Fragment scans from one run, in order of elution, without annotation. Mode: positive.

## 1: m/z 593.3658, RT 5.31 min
moz=343.184 height=48 | moz=344.192 height=100 | moz=345.196 height=31 | moz=346.199 height=5 | moz=468.274 height=19 | moz=469.280 height=15 | moz=470.289 height=23 | moz=471.292 height=5 | moz=593.366 height=36

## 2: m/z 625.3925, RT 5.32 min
moz=180.111 height=7 | moz=289.170 height=4 | moz=301.170 height=13 | moz=329.167 height=7 | moz=343.183 height=17 | moz=344.190 height=47 | moz=345.194 height=10 | moz=466.257 height=5 | moz=467.262 height=3 | moz=468.274 height=100 | moz=469.278 height=35 | moz=470.281 height=8 | moz=593.364 height=67 | moz=594.366 height=24 | moz=595.368 height=7

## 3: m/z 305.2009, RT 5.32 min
moz=81.105 height=8 | moz=105.074 height=11 | moz=108.083 height=11 | moz=120.087 height=23 | moz=121.096 height=21 | moz=129.074 height=9 | moz=130.076 height=8 | moz=136.093 height=8 | moz=138.097 height=30 | moz=143.101 height=8 | moz=146.069 height=11 | moz=147.131 height=8 | moz=150.099 height=8 | moz=166.091 height=11 | moz=173.147 height=10 | moz=177.029 height=9 | moz=179.080 height=9 | moz=180.112 height=100 | moz=181.111 height=17 | moz=186.064 height=9 | moz=187.073 height=8 | moz=193.162 height=8 | moz=206.096 height=9 | moz=206.206 height=9 | moz=207.197 height=10 | moz=211.141 height=12 | moz=213.148 height=8 | moz=217.095 height=15 | moz=220.146 height=12 | moz=221.126 height=8 | moz=228.126 height=9 | moz=231.143 height=8 | moz=233.166 height=14 | moz=245.184 height=10 | moz=246.180 height=9 | moz=271.155 height=9

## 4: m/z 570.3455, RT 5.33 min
moz=114.110 height=3 | moz=119.091 height=3 | moz=136.085 height=4 | moz=155.081 height=8 | moz=168.111 height=5 | moz=178.093 height=15 | moz=179.102 height=5 | moz=180.110 height=17 | moz=183.156 height=3 | moz=199.186 height=3 | moz=227.186 height=3 | moz=229.168 height=5 | moz=260.140 height=3 | moz=265.134 height=4 | moz=269.155 height=3 | moz=274.125 height=3 | moz=278.151 height=22 | moz=278.211 height=3 | moz=279.158 height=7 | moz=285.177 height=3 | moz=313.173 height=3 | moz=317.196 height=6 | moz=318.203 height=3 | moz=345.197 height=4 | moz=354.162 height=3 | moz=430.180 height=3 | moz=442.283 height=4 | moz=443.295 height=3 | moz=447.149 height=5 | moz=448.145 height=4 | moz=470.291 height=7 | moz=471.324 height=3 | moz=567.387 height=5 | moz=568.326 height=5 | moz=568.393 height=4 | moz=570.347 height=100

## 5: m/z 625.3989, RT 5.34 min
moz=180.112 height=11 | moz=289.171 height=4 | moz=301.172 height=17 | moz=302.174 height=3 | moz=329.169 height=9 | moz=343.186 height=21 | moz=344.194 height=47 | moz=345.198 height=9 | moz=466.262 height=3 | moz=468.279 height=100 | moz=469.282 height=35 | moz=470.284 height=8 | moz=593.371 height=73 | moz=594.372 height=31 | moz=595.373 height=7

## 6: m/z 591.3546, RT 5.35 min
moz=126.099 height=3 | moz=166.096 height=6 | moz=180.113 height=4 | moz=343.187 height=32 | moz=344.196 height=73 | moz=345.204 height=70 | moz=468.279 height=9 | moz=469.286 height=10 | moz=470.298 height=100

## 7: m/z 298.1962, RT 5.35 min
moz=96.087 height=6 | moz=108.087 height=10 | moz=120.089 height=9 | moz=122.105 height=7 | moz=124.084 height=22 | moz=126.099 height=32 | moz=132.090 height=7 | moz=134.105 height=8 | moz=136.082 height=11 | moz=148.086 height=12 | moz=152.080 height=26 | moz=160.085 height=15 | moz=164.080 height=11 | moz=166.096 height=61 | moz=167.098 height=12 | moz=178.097 height=23 | moz=180.113 height=19 | moz=197.120 height=8 | moz=198.129 height=18 | moz=199.134 height=7 | moz=211.136 height=35 | moz=212.142 height=30 | moz=213.150 height=28 | moz=224.148 height=8 | moz=225.151 height=42 | moz=226.159 height=24 | moz=227.170 height=9 | moz=267.160 height=7 | moz=269.145 height=16 | moz=270.151 height=16 | moz=271.161 height=19 | moz=272.167 height=26 | moz=273.174 height=7 | moz=283.161 height=8 | moz=285.177 height=100 | moz=286.183 height=24

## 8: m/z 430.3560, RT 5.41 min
moz=107.089 height=6 | moz=109.103 height=7 | moz=118.092 height=6 | moz=125.104 height=6 | moz=126.105 height=9 | moz=128.077 height=29 | moz=132.093 height=7 | moz=140.116 height=5 | moz=150.106 height=6 | moz=158.128 height=5 | moz=161.144 height=10 | moz=162.095 height=5 | moz=166.094 height=8 | moz=168.111 height=10 | moz=171.127 height=6 | moz=178.130 height=5 | moz=180.115 height=15 | moz=187.154 height=7 | moz=193.138 height=6 | moz=204.118 height=8 | moz=206.126 height=9 | moz=215.152 height=6 | moz=255.222 height=6 | moz=266.163 height=5 | moz=269.128 height=6 | moz=270.121 height=6 | moz=271.138 height=6 | moz=275.189 height=6 | moz=281.144 height=6 | moz=286.158 height=6 | moz=289.176 height=8 | moz=306.085 height=5 | moz=414.263 height=5 | moz=420.186 height=6 | moz=428.366 height=9 | moz=430.354 height=100

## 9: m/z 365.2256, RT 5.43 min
moz=108.085 height=5 | moz=121.094 height=3 | moz=126.098 height=4 | moz=134.102 height=11 | moz=136.079 height=5 | moz=138.095 height=5 | moz=141.079 height=3 | moz=155.075 height=4 | moz=162.101 height=30 | moz=168.109 height=3 | moz=173.140 height=4 | moz=180.110 height=100 | moz=181.111 height=9 | moz=222.122 height=14 | moz=238.117 height=4 | moz=240.133 height=36 | moz=241.139 height=7 | moz=269.182 height=3 | moz=273.174 height=3 | moz=287.187 height=5 | moz=305.198 height=11 | moz=319.214 height=4 | moz=331.178 height=3 | moz=345.215 height=4 | moz=365.222 height=4

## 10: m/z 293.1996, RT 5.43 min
moz=93.088 height=4 | moz=106.073 height=8 | moz=107.079 height=9 | moz=108.086 height=10 | moz=117.105 height=4 | moz=120.087 height=19 | moz=121.093 height=14 | moz=122.104 height=4 | moz=131.093 height=6 | moz=133.096 height=6 | moz=134.100 height=6 | moz=161.133 height=4 | moz=163.146 height=20 | moz=164.149 height=13 | moz=165.127 height=6 | moz=166.093 height=6 | moz=168.113 height=4 | moz=169.155 height=5 | moz=173.136 height=4 | moz=174.098 height=6 | moz=176.151 height=28 | moz=177.147 height=6 | moz=192.018 height=4 | moz=194.815 height=4 | moz=202.169 height=7 | moz=203.171 height=9 | moz=204.146 height=4 | moz=213.066 height=5 | moz=224.164 height=4 | moz=231.162 height=5 | moz=246.234 height=24 | moz=247.239 height=4 | moz=274.230 height=100 | moz=275.235 height=28 | moz=276.232 height=8 | moz=277.237 height=5

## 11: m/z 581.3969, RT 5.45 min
moz=126.098 height=3 | moz=128.073 height=5 | moz=150.094 height=3 | moz=152.114 height=6 | moz=155.073 height=3 | moz=159.124 height=3 | moz=161.105 height=3 | moz=164.082 height=3 | moz=165.113 height=3 | moz=166.094 height=6 | moz=166.129 height=3 | moz=168.108 height=4 | moz=177.111 height=5 | moz=180.110 height=17 | moz=181.060 height=4 | moz=187.117 height=3 | moz=216.117 height=3 | moz=222.129 height=5 | moz=288.155 height=3 | moz=289.204 height=3 | moz=307.182 height=3 | moz=312.160 height=3 | moz=313.164 height=3 | moz=314.170 height=5 | moz=331.217 height=40 | moz=332.180 height=3 | moz=332.220 height=11 | moz=336.078 height=4 | moz=396.218 height=3 | moz=453.243 height=4 | moz=454.260 height=4 | moz=456.308 height=100 | moz=457.308 height=29 | moz=458.312 height=6 | moz=579.393 height=10 | moz=581.396 height=69

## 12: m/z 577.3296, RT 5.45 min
moz=108.087 height=18 | moz=138.097 height=19 | moz=140.077 height=29 | moz=148.085 height=37 | moz=150.100 height=13 | moz=164.077 height=33 | moz=168.107 height=26 | moz=179.087 height=13 | moz=180.110 height=100 | moz=181.112 height=13 | moz=215.150 height=12 | moz=245.127 height=13 | moz=260.134 height=13 | moz=261.134 height=13 | moz=269.132 height=19 | moz=271.150 height=13 | moz=287.147 height=33 | moz=301.168 height=15 | moz=311.153 height=59 | moz=312.159 height=40 | moz=313.169 height=93 | moz=313.248 height=13 | moz=314.172 height=26 | moz=330.207 height=12 | moz=331.218 height=45 | moz=410.254 height=14 | moz=436.233 height=13 | moz=450.248 height=15 | moz=452.239 height=82 | moz=453.240 height=16 | moz=456.310 height=52 | moz=559.253 height=14 | moz=562.242 height=15 | moz=575.266 height=13 | moz=575.338 height=17 | moz=577.333 height=29

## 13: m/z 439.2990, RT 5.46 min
moz=108.085 height=14 | moz=120.088 height=44 | moz=121.104 height=13 | moz=127.056 height=100 | moz=129.108 height=26 | moz=130.066 height=12 | moz=132.078 height=13 | moz=137.068 height=16 | moz=144.091 height=20 | moz=147.090 height=12 | moz=147.116 height=14 | moz=157.108 height=15 | moz=165.059 height=13 | moz=168.111 height=14 | moz=180.110 height=27 | moz=181.111 height=20 | moz=189.115 height=12 | moz=194.125 height=14 | moz=201.131 height=12 | moz=202.102 height=15 | moz=203.165 height=14 | moz=205.125 height=12 | moz=225.160 height=12 | moz=233.135 height=12 | moz=233.167 height=12 | moz=249.112 height=12 | moz=249.134 height=16 | moz=249.172 height=13 | moz=294.109 height=16 | moz=311.149 height=14 | moz=314.194 height=12 | moz=325.180 height=12 | moz=421.292 height=15 | moz=437.239 height=15 | moz=437.286 height=25 | moz=439.303 height=20

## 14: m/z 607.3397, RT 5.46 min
moz=116.077 height=6 | moz=124.080 height=6 | moz=126.098 height=7 | moz=134.103 height=29 | moz=148.084 height=9 | moz=150.099 height=7 | moz=151.043 height=6 | moz=166.092 height=7 | moz=168.111 height=7 | moz=180.109 height=38 | moz=181.114 height=7 | moz=206.090 height=10 | moz=257.177 height=100 | moz=258.182 height=11 | moz=259.183 height=8 | moz=270.118 height=6 | moz=293.200 height=7 | moz=301.165 height=14 | moz=315.148 height=6 | moz=316.142 height=6 | moz=326.669 height=6 | moz=344.181 height=7 | moz=356.191 height=7 | moz=440.275 height=6 | moz=441.220 height=6 | moz=464.243 height=11 | moz=466.250 height=6 | moz=468.268 height=11 | moz=484.266 height=7 | moz=484.303 height=6 | moz=588.313 height=8 | moz=589.316 height=9 | moz=591.345 height=10 | moz=592.354 height=6 | moz=605.342 height=8 | moz=607.346 height=16

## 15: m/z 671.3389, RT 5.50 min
moz=109.084 height=4 | moz=137.076 height=12 | moz=166.103 height=5 | moz=180.108 height=33 | moz=181.116 height=5 | moz=181.143 height=5 | moz=182.109 height=4 | moz=194.147 height=7 | moz=199.129 height=5 | moz=201.133 height=6 | moz=210.167 height=8 | moz=250.165 height=100 | moz=251.168 height=13 | moz=273.178 height=6 | moz=293.201 height=4 | moz=303.184 height=7 | moz=310.205 height=12 | moz=311.212 height=5 | moz=312.221 height=7 | moz=337.193 height=4 | moz=338.200 height=18 | moz=339.205 height=6 | moz=344.191 height=5 | moz=356.222 height=5 | moz=369.242 height=12 | moz=379.170 height=4 | moz=413.232 height=6 | moz=457.275 height=5 | moz=469.223 height=5 | moz=475.290 height=12 | moz=476.300 height=9 | moz=482.249 height=6 | moz=548.277 height=4 | moz=565.299 height=7 | moz=566.288 height=6 | moz=671.336 height=31

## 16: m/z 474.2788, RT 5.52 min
moz=108.085 height=3 | moz=124.081 height=3 | moz=138.096 height=4 | moz=150.095 height=3 | moz=168.108 height=16 | moz=180.109 height=100 | moz=181.112 height=18 | moz=304.187 height=3 | moz=305.194 height=6

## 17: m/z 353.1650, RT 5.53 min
moz=107.055 height=16 | moz=107.089 height=12 | moz=118.068 height=14 | moz=119.088 height=14 | moz=121.070 height=43 | moz=129.075 height=13 | moz=130.072 height=24 | moz=132.088 height=12 | moz=133.108 height=15 | moz=143.085 height=16 | moz=144.088 height=24 | moz=145.068 height=15 | moz=146.067 height=37 | moz=146.103 height=14 | moz=147.088 height=12 | moz=150.094 height=18 | moz=159.098 height=62 | moz=164.115 height=14 | moz=166.096 height=19 | moz=170.069 height=16 | moz=180.104 height=12 | moz=181.134 height=14 | moz=182.125 height=13 | moz=188.079 height=100 | moz=189.081 height=16 | moz=197.116 height=12 | moz=199.159 height=13 | moz=205.102 height=16 | moz=234.158 height=12 | moz=251.190 height=12 | moz=287.206 height=13 | moz=291.191 height=16 | moz=307.154 height=12 | moz=317.146 height=16 | moz=351.221 height=19 | moz=351.286 height=12

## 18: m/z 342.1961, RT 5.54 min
moz=100.080 height=45 | moz=105.077 height=12 | moz=108.088 height=22 | moz=112.079 height=14 | moz=120.086 height=16 | moz=128.077 height=26 | moz=129.075 height=16 | moz=133.106 height=14 | moz=134.100 height=18 | moz=136.082 height=17 | moz=143.090 height=30 | moz=145.110 height=17 | moz=150.095 height=13 | moz=152.074 height=19 | moz=154.094 height=16 | moz=155.092 height=12 | moz=156.086 height=43 | moz=160.079 height=13 | moz=162.092 height=14 | moz=164.078 height=38 | moz=165.082 height=12 | moz=168.111 height=22 | moz=169.110 height=15 | moz=170.084 height=13 | moz=171.128 height=13 | moz=180.108 height=100 | moz=181.107 height=46 | moz=182.088 height=21 | moz=182.121 height=22 | moz=199.117 height=55 | moz=204.114 height=13 | moz=251.092 height=18 | moz=254.172 height=13 | moz=279.091 height=20 | moz=280.098 height=13 | moz=325.167 height=13

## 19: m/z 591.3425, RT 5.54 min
moz=166.092 height=6 | moz=180.110 height=4 | moz=299.188 height=3 | moz=300.197 height=5 | moz=343.180 height=12 | moz=344.187 height=21 | moz=345.196 height=59 | moz=468.269 height=5 | moz=469.277 height=5 | moz=470.286 height=100

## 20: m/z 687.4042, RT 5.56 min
moz=120.086 height=9 | moz=124.078 height=6 | moz=152.074 height=7 | moz=166.093 height=12 | moz=168.109 height=9 | moz=173.137 height=12 | moz=180.108 height=42 | moz=180.139 height=6 | moz=183.155 height=9 | moz=194.128 height=11 | moz=197.103 height=8 | moz=221.138 height=7 | moz=245.138 height=9 | moz=270.126 height=8 | moz=275.188 height=7 | moz=277.170 height=8 | moz=291.180 height=10 | moz=293.200 height=11 | moz=298.144 height=10 | moz=305.200 height=13 | moz=343.172 height=8 | moz=345.157 height=11 | moz=352.151 height=7 | moz=358.221 height=7 | moz=382.188 height=7 | moz=389.178 height=10 | moz=395.069 height=7 | moz=437.225 height=46 | moz=473.177 height=8 | moz=475.184 height=6 | moz=560.248 height=19 | moz=561.260 height=8 | moz=562.315 height=100 | moz=563.315 height=46 | moz=685.369 height=9 | moz=687.404 height=98

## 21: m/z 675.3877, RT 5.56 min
moz=120.086 height=16 | moz=123.048 height=18 | moz=126.097 height=17 | moz=133.072 height=18 | moz=148.083 height=14 | moz=166.093 height=22 | moz=168.109 height=18 | moz=180.109 height=49 | moz=182.091 height=15 | moz=196.101 height=15 | moz=228.096 height=54 | moz=263.150 height=34 | moz=273.172 height=37 | moz=275.186 height=15 | moz=278.150 height=15 | moz=291.183 height=33 | moz=294.138 height=17 | moz=296.156 height=15 | moz=305.193 height=17 | moz=324.120 height=57 | moz=325.124 height=15 | moz=331.177 height=26 | moz=339.165 height=15 | moz=340.167 height=15 | moz=375.195 height=15 | moz=384.159 height=14 | moz=391.168 height=18 | moz=431.196 height=21 | moz=482.247 height=28 | moz=483.254 height=19 | moz=500.256 height=50 | moz=501.264 height=20 | moz=518.274 height=100 | moz=519.272 height=31 | moz=552.278 height=16 | moz=643.359 height=20

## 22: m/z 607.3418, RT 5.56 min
moz=124.080 height=6 | moz=126.092 height=6 | moz=134.102 height=8 | moz=136.081 height=5 | moz=138.097 height=4 | moz=166.093 height=9 | moz=168.108 height=5 | moz=180.110 height=100 | moz=181.111 height=12 | moz=182.090 height=6 | moz=227.142 height=4 | moz=232.109 height=5 | moz=257.174 height=5 | moz=271.137 height=5 | moz=287.152 height=6 | moz=299.155 height=5 | moz=301.167 height=23 | moz=302.164 height=7 | moz=303.183 height=47 | moz=304.189 height=9 | moz=313.166 height=7 | moz=315.147 height=11 | moz=317.167 height=5 | moz=356.126 height=5 | moz=357.115 height=5 | moz=357.171 height=5 | moz=358.190 height=18 | moz=359.189 height=9 | moz=462.139 height=4 | moz=464.240 height=9 | moz=466.251 height=6 | moz=468.267 height=9 | moz=482.250 height=11 | moz=484.257 height=6 | moz=590.396 height=7 | moz=607.343 height=14

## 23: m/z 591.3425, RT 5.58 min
moz=166.093 height=4 | moz=180.110 height=4 | moz=299.189 height=100 | moz=300.192 height=27 | moz=301.195 height=4 | moz=343.180 height=9 | moz=344.188 height=21 | moz=345.196 height=45 | moz=422.261 height=4 | moz=423.269 height=7 | moz=466.253 height=4 | moz=467.261 height=4 | moz=468.269 height=6 | moz=469.275 height=4 | moz=470.286 height=67 | moz=591.343 height=12

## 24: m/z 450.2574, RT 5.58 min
moz=126.097 height=3 | moz=128.076 height=9 | moz=250.120 height=4 | moz=251.125 height=4 | moz=255.222 height=3 | moz=310.145 height=8 | moz=325.169 height=100 | moz=326.171 height=21 | moz=327.149 height=7 | moz=430.350 height=50 | moz=431.353 height=21 | moz=432.357 height=3 | moz=450.258 height=8

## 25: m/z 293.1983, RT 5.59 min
moz=106.071 height=21 | moz=107.091 height=22 | moz=108.084 height=73 | moz=110.067 height=26 | moz=122.066 height=25 | moz=122.101 height=26 | moz=126.093 height=29 | moz=131.090 height=21 | moz=143.091 height=22 | moz=150.099 height=42 | moz=154.032 height=15 | moz=166.088 height=29 | moz=168.072 height=21 | moz=168.109 height=100 | moz=169.108 height=24 | moz=171.119 height=15 | moz=178.093 height=20 | moz=179.098 height=16 | moz=179.121 height=20 | moz=181.063 height=21 | moz=181.167 height=17 | moz=183.136 height=15 | moz=195.114 height=20 | moz=208.118 height=25 | moz=211.125 height=17 | moz=212.140 height=23 | moz=215.124 height=16 | moz=238.076 height=18 | moz=240.166 height=30 | moz=240.189 height=16 | moz=241.181 height=17 | moz=253.178 height=20 | moz=271.122 height=19 | moz=274.222 height=26 | moz=278.250 height=26 | moz=291.227 height=20

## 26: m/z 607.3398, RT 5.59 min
moz=120.084 height=15 | moz=124.082 height=10 | moz=137.063 height=9 | moz=156.084 height=9 | moz=168.108 height=25 | moz=180.109 height=100 | moz=181.114 height=13 | moz=188.089 height=10 | moz=227.183 height=10 | moz=257.174 height=12 | moz=293.190 height=13 | moz=294.111 height=9 | moz=300.162 height=10 | moz=301.167 height=31 | moz=303.183 height=55 | moz=315.150 height=21 | moz=315.185 height=11 | moz=317.164 height=19 | moz=344.187 height=11 | moz=345.180 height=9 | moz=356.129 height=19 | moz=359.181 height=11 | moz=438.240 height=13 | moz=464.235 height=10 | moz=465.245 height=9 | moz=466.179 height=12 | moz=466.246 height=17 | moz=468.273 height=12 | moz=482.252 height=17 | moz=483.252 height=9 | moz=590.327 height=9 | moz=592.421 height=9 | moz=593.325 height=9 | moz=593.371 height=12 | moz=605.289 height=9 | moz=607.338 height=10

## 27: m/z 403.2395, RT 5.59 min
moz=108.086 height=26 | moz=116.076 height=9 | moz=123.047 height=11 | moz=126.096 height=21 | moz=133.107 height=9 | moz=144.085 height=8 | moz=148.125 height=8 | moz=150.097 height=19 | moz=166.093 height=54 | moz=167.099 height=16 | moz=168.109 height=48 | moz=169.109 height=9 | moz=170.100 height=8 | moz=173.140 height=8 | moz=175.126 height=10 | moz=180.110 height=37 | moz=183.125 height=12 | moz=195.122 height=12 | moz=200.120 height=8 | moz=218.122 height=17 | moz=220.101 height=9 | moz=249.105 height=11 | moz=257.084 height=8 | moz=257.140 height=11 | moz=258.121 height=32 | moz=259.132 height=100 | moz=260.136 height=32 | moz=268.190 height=9 | moz=270.170 height=8 | moz=275.182 height=11 | moz=276.135 height=13 | moz=278.150 height=39 | moz=279.155 height=8 | moz=281.205 height=9 | moz=341.199 height=17 | moz=387.231 height=8

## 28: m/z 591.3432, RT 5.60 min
moz=299.189 height=100 | moz=300.192 height=22 | moz=301.195 height=4 | moz=343.180 height=9 | moz=344.187 height=16 | moz=345.195 height=28 | moz=423.268 height=5 | moz=466.252 height=3 | moz=467.259 height=4 | moz=468.269 height=5 | moz=469.272 height=3 | moz=470.284 height=39 | moz=591.344 height=10

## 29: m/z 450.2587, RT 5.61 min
moz=110.077 height=5 | moz=126.096 height=3 | moz=250.120 height=5 | moz=251.128 height=4 | moz=310.144 height=7 | moz=325.168 height=100 | moz=326.171 height=24 | moz=327.149 height=5 | moz=430.350 height=18 | moz=431.352 height=6 | moz=450.258 height=8

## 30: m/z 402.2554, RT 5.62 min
moz=105.074 height=22 | moz=108.083 height=19 | moz=126.096 height=81 | moz=134.101 height=15 | moz=135.084 height=14 | moz=138.097 height=16 | moz=146.102 height=17 | moz=148.117 height=21 | moz=150.100 height=35 | moz=166.093 height=48 | moz=168.110 height=100 | moz=169.107 height=23 | moz=175.126 height=24 | moz=180.109 height=65 | moz=181.111 height=23 | moz=187.155 height=16 | moz=195.123 height=22 | moz=197.114 height=15 | moz=231.154 height=14 | moz=235.104 height=19 | moz=251.164 height=17 | moz=258.124 height=19 | moz=259.148 height=37 | moz=269.128 height=13 | moz=287.132 height=14 | moz=325.202 height=22 | moz=340.215 height=16 | moz=341.193 height=36 | moz=342.212 height=18 | moz=343.217 height=22 | moz=374.221 height=13 | moz=386.221 height=69 | moz=387.228 height=22 | moz=388.239 height=27 | moz=389.238 height=16 | moz=400.263 height=20

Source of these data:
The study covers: Homo sapiens, Rattus norvegicus
Acquired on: maXis
Preparation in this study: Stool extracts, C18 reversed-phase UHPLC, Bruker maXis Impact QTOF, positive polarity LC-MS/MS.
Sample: material: stool; method: C18 RP-UHPLC, positive mode, Bruker maXis Impact
Dataset: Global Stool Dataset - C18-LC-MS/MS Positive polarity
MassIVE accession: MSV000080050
